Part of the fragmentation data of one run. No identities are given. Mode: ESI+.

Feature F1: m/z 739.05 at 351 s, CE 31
[289.03, 357]
[432.54, 275]
[441.31, 304]
[473.25, 548]
[504.98, 264]
[597.33, 290]
[625.15, 531]
[671.63, 360]
[674.37, 522]
[675.55, 271]
[677.70, 602]
[679.33, 336]
[695.34, 503]
[703.27, 284]
[705.52, 410]
[706.64, 473]
[707.64, 417]
[719.56, 856]
[720.57, 999]
[721.46, 720]
[722.66, 479]
[737.51, 464]

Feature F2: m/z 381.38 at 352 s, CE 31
[141.29, 155]
[153.20, 191]
[200.30, 212]
[225.28, 205]
[239.78, 229]
[292.08, 152]
[305.46, 248]
[322.37, 191]
[330.78, 158]
[335.00, 292]
[339.19, 403]
[339.99, 157]
[345.31, 145]
[348.35, 785]
[349.69, 999]
[351.04, 368]
[363.36, 602]
[364.35, 173]
[366.44, 226]
[367.40, 173]
[371.65, 138]
[381.09, 253]

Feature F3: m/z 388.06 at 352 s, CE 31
[171.41, 119]
[172.39, 119]
[265.02, 101]
[294.57, 135]
[296.46, 267]
[327.07, 280]
[338.26, 92]
[339.10, 97]
[341.21, 327]
[342.18, 91]
[343.08, 125]
[345.03, 197]
[355.01, 508]
[356.07, 433]
[357.06, 250]
[359.01, 806]
[360.21, 161]
[361.12, 195]
[369.32, 498]
[370.43, 529]
[371.25, 999]
[372.85, 90]

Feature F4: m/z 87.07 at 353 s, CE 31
[55.08, 999]
[57.13, 119]
[69.14, 499]
[87.01, 26]

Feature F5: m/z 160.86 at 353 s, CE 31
[117.07, 55]
[128.04, 66]
[129.03, 999]
[142.08, 27]
[143.05, 87]

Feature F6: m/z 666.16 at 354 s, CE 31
[288.94, 257]
[327.31, 467]
[339.47, 216]
[361.25, 329]
[383.35, 786]
[395.34, 208]
[485.39, 200]
[553.15, 204]
[604.57, 293]
[605.39, 512]
[607.38, 288]
[609.25, 292]
[610.83, 224]
[618.68, 201]
[632.18, 230]
[633.53, 731]
[634.48, 999]
[647.73, 726]
[648.64, 633]
[650.60, 220]
[652.99, 260]
[666.10, 220]

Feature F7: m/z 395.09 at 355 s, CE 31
[153.05, 999]
[264.16, 46]
[264.85, 216]

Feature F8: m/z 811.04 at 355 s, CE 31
[417.32, 999]

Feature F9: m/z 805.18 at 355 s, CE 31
[456.90, 256]
[526.28, 133]
[576.48, 149]
[588.69, 136]
[609.11, 245]
[646.37, 215]
[702.95, 158]
[716.33, 378]
[731.95, 281]
[744.85, 922]
[747.59, 167]
[757.31, 137]
[767.35, 179]
[771.35, 389]
[772.09, 154]
[774.83, 328]
[778.17, 792]
[785.97, 297]
[787.82, 492]
[788.74, 175]
[789.95, 999]
[803.56, 183]

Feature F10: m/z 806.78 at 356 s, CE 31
[498.26, 304]
[523.10, 539]
[550.00, 851]
[592.43, 468]
[607.37, 744]
[608.25, 306]
[608.90, 999]
[609.51, 405]
[644.30, 355]
[649.29, 345]
[697.05, 344]
[713.98, 517]
[734.44, 283]
[743.59, 932]
[757.66, 800]
[774.08, 704]
[776.65, 327]
[778.24, 402]
[787.00, 605]
[787.95, 885]
[788.85, 920]
[791.31, 325]

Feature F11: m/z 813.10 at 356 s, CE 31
[417.34, 999]
[418.37, 132]

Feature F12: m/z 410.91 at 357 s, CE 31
[169.18, 274]
[240.98, 298]
[266.43, 724]
[268.94, 421]
[280.94, 758]
[287.20, 332]
[298.17, 307]
[298.95, 244]
[308.11, 322]
[321.23, 247]
[334.69, 541]
[336.24, 384]
[350.95, 551]
[367.04, 960]
[373.09, 376]
[379.20, 254]
[380.99, 246]
[387.96, 445]
[392.53, 410]
[401.41, 469]
[404.99, 999]
[409.14, 450]

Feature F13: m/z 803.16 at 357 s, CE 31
[454.31, 355]
[523.36, 342]
[550.71, 364]
[578.76, 296]
[587.64, 486]
[604.70, 299]
[670.38, 305]
[706.44, 324]
[733.41, 493]
[741.50, 594]
[757.15, 503]
[759.30, 325]
[761.58, 999]
[767.67, 420]
[769.88, 428]
[771.29, 672]
[779.29, 293]
[784.76, 479]
[792.06, 555]
[797.07, 356]
[799.59, 370]
[803.49, 333]

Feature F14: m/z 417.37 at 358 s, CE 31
[133.15, 21]
[153.09, 28]
[304.68, 101]
[305.32, 999]
[306.30, 219]
[316.69, 31]
[324.15, 32]
[360.85, 148]
[385.96, 133]
[390.89, 27]
[398.83, 42]
[402.59, 27]

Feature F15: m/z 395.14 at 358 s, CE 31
[153.03, 999]
[264.15, 67]
[264.93, 267]

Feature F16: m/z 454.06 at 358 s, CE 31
[295.23, 93]
[297.04, 161]
[340.90, 182]
[341.78, 166]
[363.76, 999]
[364.90, 314]
[379.29, 89]
[380.97, 104]
[406.57, 240]
[407.31, 162]
[408.89, 528]
[410.92, 270]
[421.16, 680]
[422.12, 351]
[423.01, 184]
[424.36, 205]
[425.10, 128]
[426.64, 117]
[435.37, 983]
[436.55, 221]
[438.74, 149]
[439.84, 95]

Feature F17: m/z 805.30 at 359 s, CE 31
[409.12, 326]
[549.58, 455]
[577.49, 396]
[649.05, 351]
[650.85, 373]
[662.37, 303]
[675.49, 287]
[720.12, 342]
[731.12, 331]
[745.29, 408]
[757.60, 366]
[758.72, 922]
[759.78, 369]
[771.72, 999]
[772.40, 705]
[781.36, 280]
[786.25, 986]
[787.10, 269]
[787.78, 430]
[788.77, 487]
[790.32, 301]
[793.79, 292]

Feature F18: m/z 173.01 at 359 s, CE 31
[141.01, 999]

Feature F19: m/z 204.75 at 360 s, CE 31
[157.18, 26]
[158.04, 76]
[158.98, 134]
[160.01, 160]
[161.03, 999]
[162.06, 32]
[163.10, 50]
[170.10, 55]
[172.00, 68]
[173.01, 89]
[176.09, 30]
[177.08, 72]
[179.05, 209]
[186.16, 139]
[187.15, 196]

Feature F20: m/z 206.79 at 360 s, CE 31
[131.08, 66]
[133.13, 75]
[149.12, 87]
[151.12, 171]
[160.23, 114]
[161.06, 583]
[162.00, 273]
[163.02, 645]
[164.02, 74]
[165.05, 141]
[174.00, 914]
[174.97, 999]
[177.05, 417]
[178.29, 132]
[179.01, 315]
[188.19, 169]
[189.11, 380]
[190.14, 67]
[191.16, 154]
[192.07, 163]
[193.00, 85]
[194.97, 79]

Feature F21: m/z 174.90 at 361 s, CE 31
[143.05, 999]

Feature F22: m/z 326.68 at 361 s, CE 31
[294.72, 999]
[312.58, 82]

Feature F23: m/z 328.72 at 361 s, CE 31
[296.71, 999]
[313.85, 23]
[314.56, 74]

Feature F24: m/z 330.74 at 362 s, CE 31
[297.78, 345]
[298.74, 999]
[315.70, 40]
[316.67, 79]

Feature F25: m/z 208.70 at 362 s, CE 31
[98.97, 96]
[135.06, 54]
[138.14, 49]
[139.20, 221]
[149.15, 76]
[162.02, 47]
[163.02, 154]
[164.05, 200]
[164.93, 232]
[166.10, 51]
[167.11, 254]
[175.98, 421]
[177.05, 837]
[178.97, 999]
[181.06, 128]
[189.07, 140]
[190.16, 178]
[191.13, 445]
[192.09, 62]
[193.99, 48]
[195.08, 193]
[209.09, 84]

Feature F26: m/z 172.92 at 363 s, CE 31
[141.05, 999]

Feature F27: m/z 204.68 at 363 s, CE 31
[158.09, 55]
[159.03, 96]
[160.06, 148]
[160.97, 999]
[161.96, 30]
[169.14, 32]
[170.03, 55]
[171.93, 116]
[173.07, 59]
[176.15, 23]
[177.14, 33]
[179.07, 202]
[186.06, 242]
[187.06, 289]

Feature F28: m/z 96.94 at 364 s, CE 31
[55.14, 465]
[56.09, 63]
[69.08, 999]
[79.23, 397]

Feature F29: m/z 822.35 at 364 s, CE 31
[521.36, 27]
[523.46, 639]
[549.48, 999]
[551.45, 198]
[577.44, 425]
[805.57, 91]

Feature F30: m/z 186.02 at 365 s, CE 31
[110.17, 768]
[111.16, 130]
[123.17, 231]
[125.08, 65]
[126.18, 113]
[127.15, 36]
[138.41, 46]
[139.14, 145]
[140.14, 140]
[141.01, 196]
[142.03, 125]
[143.07, 112]
[149.20, 80]
[151.19, 138]
[153.04, 335]
[154.01, 310]
[157.06, 128]
[158.15, 41]
[167.11, 999]
[168.23, 416]
[169.03, 913]
[170.13, 50]

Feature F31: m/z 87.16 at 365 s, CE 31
[55.08, 999]
[57.15, 113]
[69.14, 769]
[87.19, 23]

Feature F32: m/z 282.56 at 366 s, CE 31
[153.21, 210]
[177.02, 136]
[209.00, 111]
[210.03, 114]
[211.22, 106]
[223.07, 200]
[236.02, 267]
[237.05, 384]
[238.04, 122]
[239.06, 271]
[247.23, 143]
[249.96, 978]
[251.04, 760]
[252.04, 111]
[253.12, 152]
[254.96, 156]
[264.33, 508]
[265.11, 999]
[266.08, 161]
[267.17, 170]
[267.95, 97]
[282.44, 95]

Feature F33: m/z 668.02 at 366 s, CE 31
[288.91, 371]
[360.77, 178]
[361.76, 172]
[369.19, 671]
[370.46, 480]
[432.35, 159]
[504.91, 148]
[576.68, 163]
[578.12, 154]
[603.78, 157]
[606.78, 163]
[617.43, 152]
[621.01, 136]
[622.82, 176]
[623.71, 214]
[635.12, 526]
[636.08, 352]
[637.13, 240]
[638.06, 251]
[649.07, 930]
[650.23, 999]
[653.20, 195]

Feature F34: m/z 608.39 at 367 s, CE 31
[267.19, 21]
[323.28, 78]
[337.29, 23]
[557.38, 28]
[558.64, 35]
[559.48, 95]
[573.46, 54]
[574.78, 20]
[575.54, 37]
[589.53, 143]
[590.42, 436]
[591.26, 999]

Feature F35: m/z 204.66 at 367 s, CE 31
[149.16, 33]
[154.18, 25]
[158.11, 66]
[159.00, 119]
[159.97, 96]
[160.96, 999]
[162.19, 25]
[169.12, 27]
[170.09, 65]
[171.92, 123]
[172.94, 31]
[176.05, 37]
[176.96, 62]
[178.94, 245]
[186.09, 240]
[187.08, 380]
[188.09, 23]

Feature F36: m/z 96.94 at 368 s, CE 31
[55.11, 551]
[69.20, 338]
[70.07, 96]
[79.14, 999]
[96.95, 173]

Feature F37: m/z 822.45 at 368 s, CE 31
[523.46, 662]
[549.45, 999]
[551.55, 227]
[577.44, 429]
[804.84, 28]
[805.53, 102]

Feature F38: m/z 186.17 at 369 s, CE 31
[107.18, 29]
[110.17, 367]
[111.18, 55]
[123.11, 260]
[125.10, 39]
[126.08, 64]
[127.14, 36]
[139.05, 74]
[140.28, 54]
[141.01, 87]
[142.00, 72]
[143.06, 72]
[149.22, 42]
[151.11, 133]
[153.10, 209]
[154.06, 161]
[155.12, 56]
[157.03, 85]
[158.26, 25]
[167.06, 502]
[168.26, 320]
[169.03, 999]

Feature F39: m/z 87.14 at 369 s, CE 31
[55.13, 999]
[57.18, 81]
[69.16, 642]
[87.12, 34]

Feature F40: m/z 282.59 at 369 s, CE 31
[153.14, 929]
[177.05, 129]
[207.13, 114]
[209.12, 123]
[222.48, 113]
[223.13, 138]
[224.98, 128]
[236.07, 205]
[237.04, 477]
[238.06, 111]
[238.99, 296]
[247.28, 133]
[249.93, 899]
[251.06, 776]
[252.23, 95]
[253.03, 181]
[254.07, 123]
[255.02, 152]
[264.31, 486]
[265.14, 999]
[266.04, 118]
[267.08, 140]

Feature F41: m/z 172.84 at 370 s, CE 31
[141.05, 999]

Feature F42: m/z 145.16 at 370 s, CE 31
[85.11, 999]
[86.19, 61]
[100.98, 73]
[103.19, 54]
[127.09, 372]

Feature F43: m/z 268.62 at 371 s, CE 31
[191.03, 75]
[195.03, 71]
[205.25, 77]
[209.15, 106]
[222.03, 317]
[223.09, 999]
[223.94, 227]
[224.85, 632]
[226.07, 121]
[233.20, 75]
[235.96, 550]
[237.00, 799]
[237.98, 130]
[239.20, 168]
[239.95, 170]
[241.07, 247]
[250.12, 360]
[251.11, 707]
[252.29, 85]
[253.15, 133]
[254.23, 146]
[255.12, 84]

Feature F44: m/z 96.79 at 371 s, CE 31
[55.28, 325]
[69.14, 358]
[79.08, 999]

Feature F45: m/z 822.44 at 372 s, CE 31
[521.55, 33]
[523.50, 633]
[549.45, 999]
[551.46, 195]
[576.98, 41]
[577.58, 409]
[805.51, 73]

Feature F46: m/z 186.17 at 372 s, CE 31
[110.02, 665]
[111.15, 128]
[123.07, 217]
[126.14, 69]
[135.21, 44]
[139.17, 143]
[140.12, 87]
[141.13, 125]
[142.07, 104]
[143.13, 145]
[149.13, 107]
[150.12, 53]
[151.05, 95]
[153.17, 318]
[154.06, 176]
[155.14, 122]
[157.06, 131]
[158.07, 63]
[159.13, 63]
[167.06, 682]
[168.17, 373]
[169.02, 999]

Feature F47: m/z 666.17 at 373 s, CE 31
[401.18, 457]
[508.69, 239]
[555.19, 241]
[569.39, 244]
[604.83, 274]
[605.67, 285]
[607.00, 280]
[609.05, 526]
[610.22, 430]
[619.04, 572]
[620.65, 599]
[622.57, 220]
[628.21, 358]
[633.16, 999]
[633.88, 455]
[636.89, 316]
[645.20, 428]
[647.21, 691]
[648.38, 824]
[649.44, 470]
[650.90, 312]
[655.64, 227]

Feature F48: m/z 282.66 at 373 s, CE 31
[211.15, 94]
[222.13, 93]
[223.07, 236]
[225.11, 92]
[236.16, 168]
[237.08, 333]
[237.98, 158]
[239.03, 248]
[247.15, 168]
[249.94, 551]
[251.04, 910]
[251.98, 121]
[252.91, 206]
[254.04, 184]
[254.94, 127]
[263.05, 127]
[264.03, 313]
[265.08, 999]
[266.13, 122]
[267.21, 131]
[268.16, 105]
[268.97, 142]

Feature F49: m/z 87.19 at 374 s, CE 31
[55.17, 999]
[57.10, 111]
[59.03, 23]
[69.17, 639]

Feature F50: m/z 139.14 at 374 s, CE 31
[107.04, 635]
[121.06, 999]
[125.00, 114]
[139.06, 134]

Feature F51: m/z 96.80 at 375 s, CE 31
[55.13, 306]
[67.19, 80]
[69.10, 845]
[78.50, 163]
[79.21, 999]

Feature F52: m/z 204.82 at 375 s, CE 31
[149.09, 42]
[154.05, 30]
[158.09, 63]
[159.02, 113]
[160.10, 135]
[161.04, 999]
[162.07, 38]
[163.10, 23]
[170.10, 58]
[171.98, 140]
[173.07, 179]
[174.03, 36]
[175.06, 65]
[176.07, 52]
[177.06, 74]
[178.99, 254]
[186.09, 328]
[187.12, 327]
[189.01, 26]
[190.18, 35]
[191.09, 48]
[205.06, 35]

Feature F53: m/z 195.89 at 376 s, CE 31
[163.99, 999]

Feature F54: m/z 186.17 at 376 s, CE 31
[110.07, 905]
[111.21, 131]
[123.17, 127]
[126.10, 200]
[139.10, 194]
[140.15, 182]
[141.03, 120]
[142.04, 70]
[143.11, 129]
[145.12, 56]
[149.12, 62]
[151.14, 94]
[153.21, 99]
[153.99, 343]
[155.07, 76]
[157.04, 184]
[158.05, 110]
[159.09, 83]
[167.06, 999]
[168.19, 551]
[169.09, 926]
[170.00, 78]

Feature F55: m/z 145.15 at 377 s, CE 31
[85.12, 299]
[86.20, 21]
[98.10, 21]
[99.08, 195]
[101.08, 46]
[127.01, 999]

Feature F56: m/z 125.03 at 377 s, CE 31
[93.14, 110]
[107.04, 999]
[125.07, 96]

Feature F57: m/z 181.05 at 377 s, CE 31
[132.19, 30]
[133.16, 523]
[134.13, 828]
[135.13, 206]
[148.06, 42]
[149.00, 999]
[152.09, 60]
[161.00, 24]
[162.05, 77]
[163.06, 81]

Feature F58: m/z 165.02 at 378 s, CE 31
[117.98, 154]
[131.97, 660]
[133.00, 999]
[133.97, 394]
[134.96, 29]
[149.91, 39]

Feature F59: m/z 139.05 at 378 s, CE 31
[83.05, 24]
[95.11, 28]
[107.04, 499]
[121.06, 999]
[125.03, 100]
[139.02, 90]

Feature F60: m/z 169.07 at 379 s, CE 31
[107.08, 49]
[109.16, 27]
[123.13, 108]
[131.98, 53]
[133.06, 24]
[135.05, 29]
[136.15, 74]
[136.96, 999]
[140.04, 46]
[141.12, 205]
[150.24, 195]
[151.10, 596]
[152.12, 27]
[154.97, 29]

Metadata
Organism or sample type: Rattus norvegicus
MS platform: Thermo Q Exactive Orbitrap
Method: positive mode, reversed phase C18-PFP
Material: brain tissue
Sample: chromatography: Reversed phase; ACE Excel 2 C18-PFP (100 x 2.1mm, 2um)
Project: Cocaine administration and withdrawal
